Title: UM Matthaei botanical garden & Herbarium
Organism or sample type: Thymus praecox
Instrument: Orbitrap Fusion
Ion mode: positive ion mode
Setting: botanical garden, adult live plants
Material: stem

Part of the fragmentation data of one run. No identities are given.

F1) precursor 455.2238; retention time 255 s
mass	rel. int.
193.0825	0.04
203.0523	0.09
247.1323	0.13
275.1611	0.05
327.1408	0.96
329.1565	0.09
405.1518	0.02
423.1609	0.02
455.2296	1.00

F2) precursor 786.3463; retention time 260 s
mass	rel. int.
79.0043	0.06
82.9368	0.06
98.8874	0.06
104.8528	0.06
179.0478	0.20
191.1060	0.07
205.1221	0.24
233.0590	0.07
299.2006	0.45
308.0904	0.49
317.2101	1.00
334.7501	0.12
334.7865	0.15
575.8582	0.08
702.6172	0.08
742.8388	0.07

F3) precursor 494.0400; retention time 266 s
mass	rel. int.
187.0391	0.14
196.0966	0.21
246.9681	0.21
261.9555	0.09
264.9784	0.19
321.9931	0.24
322.1278	0.13
337.9864	0.68
338.9940	0.09
340.0023	0.67
349.9869	0.18
355.9952	0.10
365.9813	0.61
367.9970	1.00
383.9929	0.33
411.9852	0.39
426.9735	0.12
429.9973	0.46
443.9766	0.10
448.0094	0.21
453.0128	0.29
471.0239	0.15

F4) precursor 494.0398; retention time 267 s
mass	rel. int.
187.0385	0.14
196.0965	0.28
246.9695	0.26
261.9558	0.11
264.9796	0.13
321.9913	0.31
322.1277	0.19
334.7830	0.09
337.9862	0.57
340.0028	0.69
349.9859	0.13
365.9823	0.68
367.9968	1.00
383.9921	0.40
386.0069	0.12
411.9872	0.36
426.9747	0.16
429.9975	0.38
443.9769	0.09
444.9869	0.10
448.0092	0.13
453.0144	0.28

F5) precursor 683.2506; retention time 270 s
mass	rel. int.
151.0002	0.08
181.0105	0.15
289.0678	0.57
321.0948	0.07
353.1201	1.00

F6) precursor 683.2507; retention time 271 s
mass	rel. int.
80.9308	0.02
82.9806	0.02
139.9641	0.02
150.9998	0.07
181.0097	0.14
210.1826	0.03
289.0678	0.60
321.0951	0.06
353.1199	1.00

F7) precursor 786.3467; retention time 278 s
mass	rel. int.
82.0563	0.07
82.9489	0.06
86.0152	0.06
92.0209	0.06
130.0496	0.09
177.0327	1.00
244.0714	0.07
306.0756	0.22
306.7754	0.07
334.7800	0.15
334.8163	0.14
347.1952	0.07
488.0578	0.08
746.5414	0.13

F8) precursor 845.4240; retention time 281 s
mass	rel. int.
212.1205	0.01
291.1310	0.17
309.1414	0.26
312.2491	0.01
559.2733	0.31
577.2828	0.59
611.4363	0.02
719.7271	0.02
845.4240	1.00

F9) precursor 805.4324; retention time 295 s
mass	rel. int.
115.0867	0.03
139.0864	0.02
157.0971	0.10
164.1068	0.04
182.1180	0.02
223.1438	0.04
251.1385	0.47
269.1490	1.00
381.2005	0.05
519.2812	0.11
537.2908	0.21
805.4333	0.07

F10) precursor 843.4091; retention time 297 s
mass	rel. int.
70.9939	0.03
99.8738	0.03
180.0624	0.04
203.1153	0.06
269.1473	0.04
291.1308	0.99
307.1260	0.57
403.1871	0.04
426.7361	0.03
514.1562	0.04
549.8818	0.04
559.2728	0.42
575.2681	1.00
579.3584	0.03
612.4572	0.03
671.1476	0.04
674.1122	0.04
843.4078	0.85

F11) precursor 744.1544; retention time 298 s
mass	rel. int.
177.0537	0.02
192.0388	0.02
208.0605	0.03
231.1403	0.02
286.0700	0.03
295.0595	1.00
302.7471	0.02
332.0756	0.44
333.2057	0.17
334.2095	0.19
360.1076	0.04
362.0856	0.05
376.1031	0.05
376.1706	0.02
387.0214	0.02
404.0964	0.20
520.5115	0.02
557.7561	0.02
716.1567	0.06
744.1539	0.06

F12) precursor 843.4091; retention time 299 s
mass	rel. int.
61.9482	0.04
144.9236	0.03
269.1500	0.05
270.3110	0.04
291.1310	0.93
307.1262	0.56
403.1811	0.05
447.8587	0.04
559.2737	0.41
575.1781	0.06
575.2675	1.00
843.4102	0.79

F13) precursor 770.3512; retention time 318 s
mass	rel. int.
162.0216	0.04
179.0482	0.17
191.1060	0.04
205.1221	0.52
217.1218	0.17
231.1377	0.02
233.0579	0.06
243.1378	0.03
245.1531	0.20
301.2158	1.00
308.0907	0.33

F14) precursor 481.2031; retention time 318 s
mass	rel. int.
137.0571	0.02
159.0783	0.02
177.0884	0.05
213.0366	0.12
229.0313	0.05
231.0473	0.24
272.1375	0.05
273.1458	0.16
275.1616	0.04
287.1244	0.06
291.1557	0.10
367.1358	1.00
431.1688	0.03
445.1447	0.07
449.1750	0.04

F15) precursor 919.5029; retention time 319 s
mass	rel. int.
127.0388	0.83
145.0491	0.51
201.1633	0.93
202.1668	0.42
205.1583	0.88
206.1615	0.45
231.0492	0.67
232.0526	0.36
363.0593	0.46
381.0692	0.57
405.0693	0.85
407.3294	0.49
408.3331	0.76
409.3366	0.40
423.0799	0.49
425.3402	0.50
426.3439	0.76
427.3466	0.42
449.0599	1.00
454.3393	0.42
893.4207	0.47
894.4221	0.57

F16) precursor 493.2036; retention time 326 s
mass	rel. int.
229.1211	0.04
231.1371	0.04
253.1197	0.11
271.1299	0.15
295.0586	0.04
331.0814	0.02
383.1441	0.02
411.1404	0.05
429.1513	1.00
461.1777	0.15
493.2015	0.38

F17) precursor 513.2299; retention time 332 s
mass	rel. int.
54.0529	0.02
69.9768	0.02
137.0573	0.03
156.0185	0.02
159.0779	0.15
159.0894	0.03
177.0893	0.03
179.0673	0.12
199.0214	0.16
205.1211	0.03
226.2729	0.03
231.0458	0.07
231.1377	0.06
263.0735	0.28
273.1456	1.00
334.8393	0.04
335.1092	0.38
353.3393	0.03
367.1340	0.06
399.1619	0.41
449.1772	0.48
513.2292	1.00

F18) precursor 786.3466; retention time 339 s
mass	rel. int.
82.9290	0.02
82.9387	0.03
138.1380	0.03
141.8844	0.03
145.0606	1.00
177.0321	0.13
184.0732	0.03
274.1026	0.33

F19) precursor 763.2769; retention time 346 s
mass	rel. int.
148.1793	0.05
288.8466	0.05
347.0944	0.14
353.1718	0.26
389.1049	1.00
391.3109	0.05
433.0945	0.89
515.2261	0.08
522.4238	0.06
719.2840	0.29
763.2751	0.92

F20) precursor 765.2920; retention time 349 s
mass	rel. int.
173.0757	0.08
219.9335	0.08
222.1044	0.08
389.1056	0.61
433.0951	0.76
498.7328	0.09
721.3051	0.30
765.2891	1.00

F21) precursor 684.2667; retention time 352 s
mass	rel. int.
315.1948	0.74
347.1654	0.04
359.0274	0.03
390.2094	0.06
419.1874	0.03
429.0886	0.03
436.2143	1.00
478.2254	0.02
482.2357	0.04
630.2352	0.03
684.2672	0.34

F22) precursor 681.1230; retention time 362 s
mass	rel. int.
56.9039	0.06
66.0309	0.06
163.0381	0.09
167.0338	0.09
191.0330	0.07
196.9743	0.06
303.7795	0.06
324.7718	0.06
334.8919	0.13
334.9258	0.09
417.0965	0.10
474.0932	0.14
489.0815	0.09
502.0870	0.10
519.9460	0.07
607.1285	0.14
608.1555	0.07
670.4817	0.10
681.1212	1.00

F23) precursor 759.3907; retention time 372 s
mass	rel. int.
146.1728	0.02
162.0943	0.02
184.0733	0.10
271.0414	0.19
399.7122	0.02
511.3390	0.15
551.9088	0.02
674.0668	0.03
715.4018	0.09
721.0734	0.02
759.3909	1.00

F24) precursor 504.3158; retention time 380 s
mass	rel. int.
50.9698	0.03
82.9363	0.04
99.9571	0.04
219.1740	0.14
237.1845	1.00
265.1794	0.05
268.0673	0.04
330.0732	0.05
334.9034	0.07
334.9361	0.08
334.9694	0.06
395.2055	0.70
409.2228	0.05

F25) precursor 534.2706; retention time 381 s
mass	rel. int.
77.0409	0.02
136.0610	0.04
184.0731	0.12
313.0696	0.05
321.7668	0.02
408.4471	0.02
429.0955	0.03
457.0778	0.03
476.2298	0.14
486.7313	0.03
534.2698	1.00

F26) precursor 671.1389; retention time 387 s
mass	rel. int.
72.0030	0.03
135.0441	0.05
163.0387	1.00
177.0546	0.24
195.0644	0.04
229.1219	0.05
247.1328	0.15
271.0578	0.06
285.0759	0.09
295.0595	0.25
311.0549	0.04
312.0631	0.05
313.0707	0.16
323.0544	0.11
334.9064	0.05
334.9399	0.08
425.1094	0.04
491.0992	0.07
509.3228	0.24
639.4415	0.04
671.1429	0.05

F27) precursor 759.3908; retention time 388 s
mass	rel. int.
162.1655	0.05
184.0732	0.38
260.7956	0.06
271.0420	0.17
491.5036	0.06
511.3372	0.07
759.3909	1.00

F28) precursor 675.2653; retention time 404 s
mass	rel. int.
52.9869	0.05
103.8517	0.08
334.9146	0.09
334.9521	0.22
441.4206	0.08
575.3408	0.11
644.2460	0.13
675.2648	1.00

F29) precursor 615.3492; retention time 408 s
mass	rel. int.
73.9172	0.07
78.9784	0.08
156.0695	0.09
194.8151	0.08
214.0314	0.08
334.9231	0.11
334.9587	0.18
335.1623	0.08
335.3344	0.10
509.3617	0.14
553.3449	0.18
571.3626	0.10
615.3504	1.00

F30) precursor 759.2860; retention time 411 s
mass	rel. int.
82.9420	0.06
83.0023	0.03
92.9583	0.03
108.1013	0.04
184.0733	0.34
185.0768	0.05
204.0653	0.15
317.1488	1.00
317.1841	0.07
334.9362	0.11
334.9757	0.10
335.0301	0.04
360.9839	0.04
409.1479	0.05
411.1169	0.10
535.1428	0.04
746.5027	0.06
